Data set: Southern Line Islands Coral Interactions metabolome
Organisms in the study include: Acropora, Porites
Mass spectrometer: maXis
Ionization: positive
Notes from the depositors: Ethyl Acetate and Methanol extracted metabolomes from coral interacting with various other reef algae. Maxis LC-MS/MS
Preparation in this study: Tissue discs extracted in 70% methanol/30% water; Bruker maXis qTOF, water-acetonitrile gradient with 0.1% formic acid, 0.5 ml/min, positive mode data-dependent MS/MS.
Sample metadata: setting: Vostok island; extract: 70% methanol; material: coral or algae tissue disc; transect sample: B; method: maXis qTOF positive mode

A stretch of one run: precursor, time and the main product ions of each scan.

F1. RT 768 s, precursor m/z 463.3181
(123.0810 | 31); (161.0980 | 35); (193.0809 | 56); (200.2020 | 35)
(205.0699 | 31); (223.1245 | 32); (225.1866 | 31); (226.9522 | 28)
(235.1306 | 32); (236.1621 | 38); (238.1115 | 30); (242.2448 | 33)
(249.1833 | 29); (251.1414 | 34); (263.1328 | 33); (263.2057 | 33)
(271.1447 | 30); (277.1446 | 32); (279.1562 | 30); (286.8572 | 31)
(291.1714 | 43); (293.2093 | 31); (312.7674 | 34); (318.1797 | 29)
(319.2350 | 29); (331.2521 | 30); (363.2026 | 36); (375.2417 | 49)
(376.2603 | 32); (389.1715 | 33); (389.3011 | 38); (390.2324 | 30)
(412.2094 | 38); (461.1140 | 36); (461.2763 | 85); (461.3586 | 100)

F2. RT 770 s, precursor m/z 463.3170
(123.0461 | 38); (149.1327 | 38); (158.9634 | 37); (178.1367 | 38)
(181.9853 | 38); (189.0798 | 47); (193.0802 | 41); (236.1140 | 59)
(251.0781 | 40); (265.1444 | 38); (291.1533 | 57); (293.1728 | 59)
(310.3409 | 49); (319.1914 | 39); (319.2216 | 37); (321.1629 | 39)
(328.1597 | 38); (337.2245 | 38); (339.1974 | 45); (373.2562 | 44)
(373.3687 | 45); (375.3163 | 38); (377.2661 | 37); (389.2710 | 67)
(393.2057 | 38); (399.2975 | 63); (400.3630 | 44); (401.3096 | 38)
(402.3578 | 45); (404.2725 | 38); (407.1911 | 37); (433.3095 | 52)
(443.3499 | 38); (461.2625 | 88); (461.3000 | 55); (461.3512 | 100)

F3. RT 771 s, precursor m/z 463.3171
(122.1227 | 24); (139.0706 | 19); (158.9618 | 42); (165.0889 | 22)
(165.1684 | 25); (171.1249 | 20); (182.0873 | 26); (189.0826 | 20)
(190.0527 | 20); (191.0693 | 20); (193.0858 | 21); (221.1187 | 34)
(223.1193 | 23); (231.0613 | 20); (239.1176 | 22); (250.1213 | 27)
(277.1787 | 22); (293.1338 | 25); (317.1804 | 24); (329.2729 | 20)
(332.3010 | 20); (363.2152 | 20); (373.2318 | 27); (373.2714 | 23)
(373.2861 | 22); (390.2585 | 34); (405.2312 | 33); (407.1469 | 21)
(419.2680 | 21); (421.2674 | 20); (423.6647 | 21); (429.3577 | 21)
(443.3564 | 39); (461.2614 | 100); (461.2907 | 38); (461.3159 | 71)

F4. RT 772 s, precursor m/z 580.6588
(93.0688 | 20); (106.9531 | 18); (123.0394 | 15); (158.9650 | 23)
(174.9369 | 20); (179.1370 | 18); (244.9233 | 15); (252.1716 | 16)
(254.2846 | 38); (256.2668 | 32); (256.3004 | 22); (265.2449 | 17)
(269.3058 | 22); (281.2862 | 21); (282.3170 | 100); (283.3172 | 17)
(284.2886 | 23); (293.1591 | 18); (307.1479 | 17); (312.3075 | 19)
(313.1346 | 17); (332.1668 | 20); (340.1989 | 17); (365.2133 | 15)
(379.2364 | 16); (413.2742 | 18); (417.2694 | 15); (449.2724 | 17)
(468.3626 | 21); (492.5458 | 26); (493.5572 | 25); (562.6031 | 17)
(577.3171 | 17); (577.3873 | 21); (578.3821 | 33); (578.6215 | 18)

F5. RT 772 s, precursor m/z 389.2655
(101.0599 | 60); (121.0693 | 90); (121.1000 | 60); (137.0967 | 79)
(137.8178 | 75); (149.0161 | 65); (149.0987 | 57); (151.0689 | 63)
(157.0196 | 73); (165.0893 | 63); (166.0907 | 65); (177.0865 | 59)
(187.0356 | 62); (188.9820 | 65); (214.1585 | 89); (226.9532 | 60)
(237.1460 | 90); (238.1432 | 67); (241.8401 | 67); (242.8750 | 63)
(243.8438 | 59); (251.1230 | 71); (273.1411 | 62); (285.1384 | 76)
(288.1476 | 76); (307.1551 | 57); (317.1877 | 75); (323.1781 | 62)
(331.2137 | 60); (335.1373 | 65); (341.1822 | 67); (345.1917 | 60)
(373.1681 | 59); (375.1238 | 75); (387.1771 | 60); (387.2052 | 100)

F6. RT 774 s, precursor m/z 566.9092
(114.9248 | 5); (152.0753 | 5); (158.9631 | 16); (188.9806 | 6)
(207.1066 | 5); (223.0947 | 5); (225.1566 | 5); (226.2554 | 6)
(226.9501 | 100); (227.9508 | 7); (228.0539 | 5); (254.2815 | 9)
(268.2954 | 6); (279.1195 | 5); (282.3105 | 15); (284.2933 | 11)
(296.3290 | 5); (297.1999 | 5); (313.3800 | 5); (319.1175 | 5)
(353.4015 | 5); (391.2039 | 6); (443.9498 | 5); (478.5319 | 5)
(487.3163 | 5); (510.5629 | 5); (512.5969 | 5); (530.5271 | 13)
(534.8279 | 5); (537.0488 | 6); (563.3724 | 5); (564.3370 | 5)
(564.3774 | 15); (564.8297 | 6); (565.3580 | 11); (565.3702 | 10)

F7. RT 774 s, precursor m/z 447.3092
(109.1013 | 30); (111.0784 | 29); (128.8302 | 25); (165.0859 | 26)
(167.1021 | 24); (177.0486 | 25); (179.0617 | 26); (183.1006 | 25)
(195.0951 | 25); (201.0533 | 33); (205.1149 | 28); (243.0569 | 24)
(248.9633 | 24); (249.1769 | 26); (259.0237 | 39); (277.1479 | 24)
(280.7713 | 25); (284.1833 | 29); (317.2288 | 25); (333.1747 | 32)
(335.1977 | 30); (343.2256 | 24); (345.1975 | 25); (345.2455 | 26)
(375.2338 | 36); (379.1690 | 29); (379.2155 | 25); (385.2777 | 25)
(385.3251 | 27); (387.2849 | 30); (429.3060 | 41); (430.2473 | 28)
(444.2769 | 27); (445.2571 | 53); (445.3271 | 46); (445.3629 | 100)

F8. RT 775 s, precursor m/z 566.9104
(78.9480 | 6); (116.0728 | 5); (122.0952 | 4); (158.9630 | 31)
(160.9682 | 5); (168.1241 | 4); (171.0270 | 4); (199.1657 | 4)
(216.0712 | 4); (226.8999 | 4); (226.9483 | 100); (227.9517 | 8)
(255.2814 | 5); (256.2633 | 5); (282.0518 | 4); (282.3081 | 12)
(284.2928 | 11); (284.3193 | 7); (286.2951 | 4); (311.1378 | 5)
(362.3209 | 4); (363.1208 | 4); (409.2421 | 4); (417.2207 | 5)
(463.3792 | 5); (478.5627 | 4); (510.5564 | 6); (511.4073 | 4)
(511.5531 | 5); (527.9839 | 4); (530.5214 | 11); (555.7621 | 5)
(563.3695 | 8); (563.4602 | 4); (564.3721 | 6); (565.3459 | 9)

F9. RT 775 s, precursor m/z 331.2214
(97.0634 | 84); (123.0979 | 49); (137.0976 | 100); (203.1034 | 49)
(212.0150 | 54); (215.1039 | 67); (225.0837 | 57); (240.1228 | 46)
(249.1566 | 57); (263.1266 | 54); (273.1449 | 59); (275.1155 | 46)
(289.0846 | 61); (302.2048 | 46); (315.1283 | 36); (316.1361 | 54)
(329.1560 | 31)

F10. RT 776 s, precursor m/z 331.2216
(123.0829 | 85); (135.0897 | 71); (147.0029 | 88); (151.0557 | 97)
(151.1413 | 54); (177.0282 | 69); (177.1250 | 51); (195.1116 | 47)
(201.0444 | 56); (204.0981 | 44); (217.2586 | 53); (232.1838 | 61)
(241.1395 | 93); (243.1403 | 46); (265.1007 | 39); (271.1659 | 61)
(275.1231 | 66); (320.2771 | 63); (329.1934 | 61); (329.2728 | 100)

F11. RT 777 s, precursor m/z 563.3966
(97.0638 | 9); (118.0933 | 9); (158.9650 | 43); (159.0654 | 7)
(162.1046 | 7); (193.0846 | 8); (226.9507 | 100); (227.9513 | 14)
(244.1282 | 7); (251.1250 | 9); (263.1212 | 10); (263.2083 | 7)
(279.1569 | 7); (282.3120 | 15); (284.2934 | 11); (285.3014 | 7)
(291.0858 | 7); (295.0040 | 8); (321.2431 | 7); (331.2664 | 8)
(347.2077 | 7); (347.2930 | 8); (359.1733 | 8); (363.9266 | 9)
(363.9532 | 7); (429.3194 | 8); (433.2764 | 11); (462.3874 | 7)
(474.2623 | 8); (492.5474 | 9); (510.5641 | 10); (560.5039 | 9)
(561.3185 | 11); (561.3856 | 17); (561.5208 | 10); (561.6196 | 7)

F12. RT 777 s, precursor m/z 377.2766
(96.0566 | 100); (106.9512 | 84); (122.0296 | 84); (151.0704 | 70)
(158.9700 | 88); (168.0680 | 86); (197.9521 | 94); (207.9750 | 62)
(217.1676 | 72); (219.1314 | 72); (226.1309 | 56); (226.9457 | 86)
(231.0540 | 60); (237.1138 | 88); (247.1697 | 82); (249.1387 | 76)
(261.0686 | 76); (261.0911 | 60); (261.1683 | 72); (265.9764 | 68)
(275.1528 | 72); (275.1760 | 94); (291.1944 | 66); (307.1558 | 74)
(309.1271 | 74); (317.2040 | 92); (318.2215 | 76); (319.1807 | 58)
(320.1488 | 70); (321.1753 | 58); (329.2331 | 70); (333.2031 | 78)
(360.1849 | 80); (375.2268 | 98); (375.2787 | 72); (375.3218 | 58)

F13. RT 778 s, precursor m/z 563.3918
(158.9645 | 35); (189.0798 | 5); (193.0864 | 6); (196.1510 | 6)
(207.1007 | 6); (212.1068 | 8); (226.9513 | 100); (233.1627 | 7)
(233.9079 | 6); (237.1094 | 6); (268.3039 | 6); (279.1570 | 6)
(282.3137 | 18); (284.2953 | 8); (290.8734 | 6); (294.9885 | 7)
(317.2228 | 6); (333.2667 | 6); (335.1808 | 6); (338.3766 | 6)
(350.1866 | 6); (351.2303 | 6); (362.9231 | 7); (387.3647 | 8)
(407.2211 | 6); (417.2814 | 6); (469.3019 | 6); (477.2462 | 6)
(499.4580 | 6); (500.3391 | 6); (503.3379 | 5); (513.7980 | 7)
(532.3516 | 6); (561.3604 | 8); (561.4092 | 8); (561.4621 | 11)

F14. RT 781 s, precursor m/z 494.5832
(119.0800 | 14); (121.1063 | 12); (123.0437 | 13); (130.0739 | 16)
(137.0558 | 15); (158.9645 | 22); (178.0542 | 13); (181.0439 | 14)
(191.0636 | 17); (209.1286 | 17); (223.0894 | 14); (226.9500 | 100)
(249.1085 | 13); (254.2803 | 32); (277.1817 | 14); (291.2298 | 13)
(293.1418 | 15); (357.2387 | 14); (361.2299 | 14); (381.7984 | 14)
(387.3096 | 14); (397.1720 | 13); (409.2697 | 14); (427.1701 | 16)
(427.2976 | 13); (429.2253 | 12); (431.3805 | 14); (432.2242 | 14)
(447.3797 | 14); (453.7804 | 17); (477.2862 | 13); (491.2895 | 19)
(491.3303 | 26); (492.3328 | 21); (492.3406 | 16); (492.3853 | 20)

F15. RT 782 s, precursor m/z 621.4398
(108.0934 | 28); (114.0885 | 23); (123.0817 | 22); (135.1163 | 21)
(158.9632 | 31); (193.0945 | 22); (216.9205 | 30); (225.1730 | 22)
(226.9526 | 25); (237.1832 | 25); (259.1128 | 22); (282.3170 | 43)
(297.0921 | 22); (362.9280 | 30); (363.2655 | 21); (378.2612 | 21)
(392.2386 | 24); (393.1418 | 29); (424.1781 | 23); (473.3262 | 34)
(485.2698 | 24); (502.8879 | 24); (506.4631 | 23); (508.5462 | 100)
(510.5699 | 34); (518.0039 | 23); (520.5828 | 35); (522.6075 | 25)
(536.3699 | 29); (553.2520 | 23); (553.3175 | 21); (590.3902 | 24)
(602.6255 | 22); (618.5176 | 32); (618.5998 | 23); (619.4072 | 32)

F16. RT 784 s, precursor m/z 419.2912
(65.9862 | 63); (94.8763 | 51); (123.1207 | 51); (138.0650 | 53)
(176.0806 | 45); (193.0851 | 46); (210.0501 | 49); (222.1177 | 46)
(237.0162 | 46); (237.1388 | 59); (247.1796 | 58); (248.9225 | 73)
(253.1007 | 45); (257.1094 | 46); (263.1540 | 45); (277.1810 | 49)
(285.0699 | 53); (292.1638 | 46); (294.1472 | 45); (300.0306 | 49)
(307.1886 | 51); (315.2397 | 49); (329.1868 | 47); (331.2883 | 60)
(333.1748 | 53); (333.2268 | 49); (337.1611 | 46); (347.2419 | 46)
(349.1955 | 58); (359.2042 | 46); (361.2403 | 58); (363.2481 | 46)
(374.2476 | 61); (401.2950 | 55); (417.2532 | 100); (417.3459 | 65)

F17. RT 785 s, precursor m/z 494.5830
(107.9662 | 7); (158.9599 | 11); (195.0918 | 6); (203.1010 | 7)
(215.0256 | 7); (226.9496 | 100); (235.1224 | 8); (243.1057 | 8)
(244.9620 | 7); (249.1572 | 8); (256.2538 | 7); (268.1097 | 8)
(268.2303 | 8); (279.1567 | 8); (301.1800 | 10); (310.0126 | 7)
(320.1626 | 9); (321.2140 | 7); (329.2000 | 7); (333.2753 | 7)
(337.1672 | 6); (362.9130 | 7); (363.7856 | 7); (366.2078 | 7)
(402.3708 | 7); (405.2264 | 7); (417.2094 | 7); (419.2527 | 7)
(447.2337 | 7); (457.4481 | 7); (473.4514 | 8); (475.3849 | 6)
(490.2497 | 7); (491.3013 | 11); (492.2374 | 7); (492.3148 | 11)

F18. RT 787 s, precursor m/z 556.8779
(115.0787 | 21); (122.0940 | 17); (133.1059 | 17); (156.9345 | 16)
(158.9629 | 36); (164.9330 | 17); (197.1165 | 15); (215.0969 | 21)
(216.9231 | 52); (218.0818 | 16); (218.9235 | 44); (219.0263 | 16)
(226.9517 | 100); (233.1199 | 19); (271.0983 | 17); (284.3250 | 16)
(309.8953 | 17); (311.1896 | 17); (364.1181 | 20); (403.3160 | 15)
(404.1678 | 16); (429.2623 | 16); (465.5363 | 15); (473.3517 | 18)
(474.2948 | 18); (501.3052 | 17); (508.5442 | 28); (510.5650 | 17)
(520.3283 | 20); (524.8282 | 16); (525.8409 | 16); (526.3705 | 20)
(543.4483 | 16); (554.8568 | 21); (554.8942 | 20); (555.3615 | 28)

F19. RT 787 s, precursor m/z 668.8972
(158.9636 | 49); (191.1323 | 30); (226.9519 | 96); (242.9304 | 33)
(268.9561 | 29); (300.0486 | 43); (310.9158 | 29); (322.3657 | 32)
(325.0694 | 27); (329.2129 | 29); (333.1174 | 31); (345.1725 | 31)
(362.9277 | 79); (363.9397 | 31); (386.8983 | 35); (389.1959 | 29)
(399.0583 | 46); (417.9969 | 35); (418.4406 | 48); (423.2054 | 30)
(430.9117 | 100); (447.8891 | 29); (496.3177 | 36); (498.8883 | 27)
(554.3646 | 31); (568.9065 | 38); (601.5780 | 27); (625.9057 | 38)
(644.9354 | 33); (667.3541 | 27); (667.3900 | 48)

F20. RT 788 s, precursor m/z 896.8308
(174.9497 | 20); (226.9526 | 100); (242.9215 | 21); (270.9802 | 21)
(294.9406 | 21); (331.1476 | 18); (336.9278 | 21); (352.8928 | 29)
(360.9459 | 18); (362.9247 | 47); (363.9470 | 23); (387.2113 | 23)
(387.3249 | 18); (389.2594 | 23); (390.2683 | 20); (391.2582 | 26)
(420.8771 | 44); (422.8907 | 19); (430.9210 | 27); (459.3042 | 22)
(488.8707 | 53); (498.8948 | 30); (539.4233 | 21); (555.4754 | 21)
(557.8738 | 20); (558.8607 | 26); (560.9774 | 19); (566.8898 | 18)
(567.9286 | 19); (624.8500 | 18); (626.8517 | 20); (637.3502 | 20)
(648.3311 | 19); (677.7938 | 18); (713.6420 | 19); (824.7387 | 22)

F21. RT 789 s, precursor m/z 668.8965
(158.9615 | 30); (159.1207 | 12); (159.9654 | 10); (164.1211 | 11)
(207.1721 | 12); (218.9246 | 9); (226.9506 | 100); (232.8243 | 10)
(235.1564 | 13); (242.9201 | 15); (253.1129 | 11); (291.1504 | 9)
(294.9312 | 15); (305.0881 | 9); (362.9233 | 25); (364.9337 | 9)
(368.8704 | 10); (397.2536 | 9); (428.8813 | 9); (430.9086 | 92)
(443.0814 | 9); (465.1737 | 12); (469.1186 | 9); (498.8966 | 15)
(519.0512 | 9); (530.5212 | 12); (531.5356 | 10); (566.8797 | 23)
(596.5336 | 9); (599.4442 | 9); (631.6076 | 9); (634.8811 | 10)
(635.4490 | 10); (638.8412 | 9); (654.8370 | 9); (665.4534 | 12)

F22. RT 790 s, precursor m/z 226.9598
(90.9762 | 33); (116.9697 | 22); (118.9629 | 38); (120.0835 | 43)
(126.9647 | 6); (131.9603 | 32); (177.0068 | 29); (195.0821 | 36)
(205.0383 | 100); (207.0385 | 32); (209.1028 | 17); (210.1180 | 36)
(212.1213 | 40); (213.1051 | 31); (213.1313 | 27)

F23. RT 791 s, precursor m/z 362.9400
(90.9759 | 12); (105.0726 | 13); (111.0599 | 10); (135.1125 | 12)
(158.9622 | 100); (159.9684 | 11); (161.0378 | 14); (179.0730 | 8)
(185.0996 | 4); (185.7854 | 9); (186.1355 | 15); (193.0801 | 11)
(195.0960 | 12); (201.0540 | 10); (203.0542 | 26); (223.0925 | 10)
(226.9476 | 43); (227.0279 | 8); (227.0519 | 5); (228.1088 | 13)
(228.2742 | 6); (229.8406 | 8); (245.1008 | 15); (251.1232 | 10)
(287.1649 | 11); (289.1380 | 16); (301.1842 | 7); (304.1864 | 10)
(305.1140 | 9); (313.2895 | 11); (346.3016 | 13); (347.1688 | 14)
(361.1356 | 12); (361.1734 | 9); (361.2373 | 17)

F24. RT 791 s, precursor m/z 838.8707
(158.9633 | 11); (226.9509 | 44); (242.9262 | 6); (244.9247 | 7)
(294.9400 | 21); (333.1395 | 7); (333.2019 | 4); (362.9270 | 45)
(363.9348 | 6); (430.9138 | 100); (431.9213 | 11); (432.9140 | 7)
(498.9062 | 14); (566.8939 | 14); (567.8990 | 6); (634.8713 | 15)
(702.8605 | 7); (770.8597 | 4)

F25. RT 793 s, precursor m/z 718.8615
(135.0813 | 29); (158.9602 | 52); (174.9370 | 23); (183.0988 | 28)
(191.1823 | 24); (212.1275 | 27); (217.1867 | 22); (226.9499 | 100)
(227.0072 | 23); (239.1240 | 27); (242.9276 | 25); (253.1050 | 23)
(261.1122 | 26); (288.9286 | 25); (308.8821 | 32); (310.9073 | 28)
(311.2991 | 22); (311.9210 | 22); (315.2623 | 26); (325.1957 | 33)
(378.9169 | 23); (380.9258 | 27); (409.1859 | 23); (416.8795 | 28)
(434.8442 | 23); (459.3013 | 26); (463.2555 | 26); (477.4045 | 28)
(478.2921 | 35); (486.9365 | 26); (520.5656 | 33); (522.6039 | 28)
(594.9924 | 24); (603.0985 | 26); (651.4230 | 26); (715.3572 | 23)

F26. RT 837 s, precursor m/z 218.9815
(87.9358 | 40); (120.9527 | 45); (122.9484 | 44); (136.9208 | 100)
(138.9668 | 36); (146.9718 | 32); (152.9528 | 30); (153.9341 | 46)
(172.9491 | 39); (176.9294 | 26); (183.9985 | 17); (189.9092 | 42)
(190.9722 | 37); (194.9118 | 41); (202.8947 | 40); (210.8643 | 40)
(216.8719 | 31)
